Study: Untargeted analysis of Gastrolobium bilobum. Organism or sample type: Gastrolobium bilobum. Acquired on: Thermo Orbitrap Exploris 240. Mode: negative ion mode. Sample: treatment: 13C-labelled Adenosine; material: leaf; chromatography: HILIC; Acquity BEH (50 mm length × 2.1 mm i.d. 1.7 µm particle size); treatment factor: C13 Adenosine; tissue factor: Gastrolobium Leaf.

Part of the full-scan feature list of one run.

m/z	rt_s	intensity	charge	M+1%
158.0459	133	1.4e5	-	-
202.0358	133	1.3e5	-	-
218.0670	133	8.8e4	-	-
420.0139	133	5.8e4	-	-
227.0542	133	5.4e4	-	-
525.1209	133	1.1e5	-	-
361.9817	133	8.1e4	-	-
547.1034	133	8.1e4	-	-
240.8708	133	6.8e4	-	-
352.0262	133	6.6e4	-	-
190.8425	133	6.3e4	-	-
126.9050	133	6.1e4	-	-
356.9795	133	5.5e4	-	-
429.9689	133	5.1e4	-	-
93.0079	133	5.1e5	-	-
254.0154	133	8.8e4	-	-
300.9201	133	6.4e4	-	-
398.0317	133	5.6e4	-	-
292.0053	133	5.5e4	-	-
317.0549	134	2.8e5	-	-
243.0179	134	1.4e5	-	-
250.0181	134	7.7e4	-	-
237.8712	134	5.4e4	-	-
238.8701	134	4.9e4	-	-
379.1013	134	1.8e5	1	16
406.1203	134	2.5e5	1	21
113.9889	134	1.3e5	-	-
327.0308	134	5.1e4	-	-
389.1302	134	3.1e5	1	17
343.1246	134	1.3e5	-	-
457.1175	134	7.5e4	-	-
172.8679	134	5.4e4	-	-
276.0337	134	3.7e5	1	10
248.9604	134	1.7e5	-	-
197.9632	134	2.4e5	-	-
259.0435	134	2.1e5	-	-
367.9065	134	1.1e5	-	-
227.0566	135	7.3e4	-	-
403.0472	135	1.0e5	-	-
352.0499	135	8.6e4	-	-
366.9971	135	8.3e4	-	-
335.0597	135	4.3e5	1	12
404.1047	135	1.2e5	-	-
471.0345	135	5.4e4	-	-
68.9959	135	1.1e5	-	-
455.1019	135	5.0e4	-	-
387.1146	135	2.7e5	-	-
377.0856	135	8.6e4	-	-
255.1075	135	7.5e4	-	-
187.1200	136	2.0e5	-	-
258.9159	136	1.6e5	-	-
401.1301	136	1.8e5	1	25
418.1204	136	1.4e5	-	-
316.9480	136	9.3e4	-	-
391.1017	136	7.9e4	-	-
469.1174	136	7.8e4	-	-
355.1248	136	7.7e4	-	-
129.9758	136	1.9e5	-	-
180.9730	136	1.5e5	-	-
326.9033	136	1.4e5	-	-
394.8908	136	1.2e5	-	-
260.9163	136	7.8e4	-	-
328.9039	136	7.2e4	-	-
219.0147	136	5.8e4	-	-
180.8996	136	1.1e5	-	-
247.9600	136	8.2e4	-	-
155.8742	136	7.4e4	-	-
228.9792	136	5.1e4	-	-
98.9068	136	9.0e4	-	-
396.8913	136	5.3e4	-	-
68.0016	136	1.2e5	-	-
182.9801	136	8.7e4	-	-
204.0855	136	6.6e4	-	-
221.9997	136	6.5e4	-	-
200.0176	137	5.8e4	-	-
254.9264	137	5.8e4	-	-
102.9488	137	5.0e4	-	-
203.9368	137	6.8e4	-	-
227.0617	137	5.2e4	-	-
133.0142	137	5.7e5	1	7
254.0518	137	2.2e5	-	-
196.8944	137	1.3e5	-	-
254.0154	137	9.8e4	-	-
230.0070	137	9.5e4	-	-
273.9711	137	6.4e4	-	-
272.9583	137	5.7e4	-	-
188.9416	137	1.8e5	-	-
248.9219	137	1.7e5	-	-
289.0331	137	1.1e5	-	-
305.0491	137	8.9e4	-	-
249.9422	137	8.9e4	-	-
68.9959	137	8.3e4	-	-
186.9341	137	7.9e4	-	-
294.8712	137	6.5e4	-	-
267.9528	137	5.9e4	-	-
362.8754	137	3.6e5	1	29
194.9465	137	3.3e5	-	-
390.8703	137	3.0e5	1	33
168.9812	137	3.0e5	-	-
216.9284	137	2.0e5	-	-
251.9891	137	1.1e5	-	-
264.8819	137	1.1e5	-	-
336.8875	137	9.6e4	-	-
284.9159	137	8.6e4	-	-
233.1506	137	5.9e4	-	-
175.0612	137	5.9e4	-	-
143.9521	137	5.6e4	-	-
371.9478	137	5.3e4	-	-
233.9298	137	3.3e5	-	-
185.9474	137	9.0e4	-	-
157.9314	137	8.8e4	-	-
237.8976	137	8.8e4	-	-
210.9626	137	6.3e4	-	-
175.9418	137	6.3e4	-	-
142.9752	137	5.7e4	-	-
412.8824	137	5.7e4	-	-
434.8645	137	5.0e4	-	-
176.9361	137	1.4e5	-	-
314.9054	137	1.3e5	-	-
292.9234	137	7.3e4	-	-
159.9653	137	4.9e4	-	-
136.8631	138	4.1e5	-	-
218.9653	138	1.4e5	-	-
316.8534	138	7.7e4	-	-
305.8851	138	7.1e4	-	-
173.0092	138	5.1e4	-	-
182.9780	138	1.0e5	-	-
68.9959	138	9.0e4	-	-
138.8601	138	8.2e4	-	-
79.0176	138	5.9e4	-	-
159.8868	138	8.1e4	-	-
224.8035	138	8.1e4	-	-
164.9570	138	1.9e5	-	-
198.8948	138	6.6e4	-	-
332.8693	139	8.4e4	-	-
266.8822	139	6.0e4	-	-
146.9660	139	3.1e5	-	-
338.8592	139	5.3e4	-	-
296.9815	139	4.6e5	1	6
68.9959	139	1.2e5	-	-
227.0539	139	6.5e4	-	-
240.8708	139	5.9e4	-	-
197.9631	139	9.5e4	-	-
346.9783	139	1.1e5	-	-
255.9874	140	9.5e4	-	-
105.0193	140	6.2e4	-	-
253.9584	140	4.9e4	-	-
276.0337	140	9.8e4	-	-
253.9870	140	6.9e4	-	-
180.8997	140	8.4e4	-	-
203.0197	140	5.6e4	-	-
89.0244	140	5.6e5	-	-
182.9990	140	1.2e5	-	-
251.9607	140	8.5e4	-	-
222.0496	140	1.6e5	-	-
271.0814	140	1.2e5	-	-
163.0612	140	1.1e5	-	-
293.0633	140	6.5e4	-	-
209.0667	140	6.0e5	-	-
273.0292	140	6.4e4	-	-
242.0953	140	6.0e4	-	-
99.0088	140	6.0e4	-	-
112.0152	140	5.5e4	-	-
149.0455	140	3.0e5	-	-
227.0601	140	6.6e4	-	-
135.0300	140	6.5e4	-	-
131.0826	141	5.4e5	1	8
347.2161	141	3.9e5	-	-
393.2216	141	3.2e5	-	-
567.3330	141	2.9e5	1	19
319.0347	141	2.0e5	-	-
369.1979	141	1.5e5	-	-
219.1099	141	1.4e5	-	-
129.0193	141	1.3e5	-	-
174.1015	141	1.3e5	-	-
447.1408	141	1.0e5	-	-
182.9993	141	1.0e5	-	-
521.3277	141	8.3e4	-	-
445.1930	141	7.5e4	-	-
142.9818	141	6.1e4	-	-
415.2035	141	5.9e4	-	-
170.0573	141	5.0e4	-	-
241.0918	141	5.0e5	-	-
156.0779	141	7.4e4	-	-
275.0296	141	7.3e4	-	-
199.0336	141	6.3e4	-	-
273.0205	141	5.9e4	-	-
210.0701	141	5.7e4	-	-
449.1413	141	8.5e4	-	-
309.0794	141	8.5e4	-	-
93.0206	141	1.6e5	-	-
259.0435	141	1.5e5	-	-
387.0221	141	7.0e4	-	-
161.0456	141	5.3e4	-	-
129.9758	141	1.6e5	-	-
180.9731	141	1.1e5	-	-
219.0147	141	7.0e4	-	-
132.8678	141	4.2e5	-	-
321.0351	141	1.5e5	-	-
389.0227	141	5.3e4	-	-
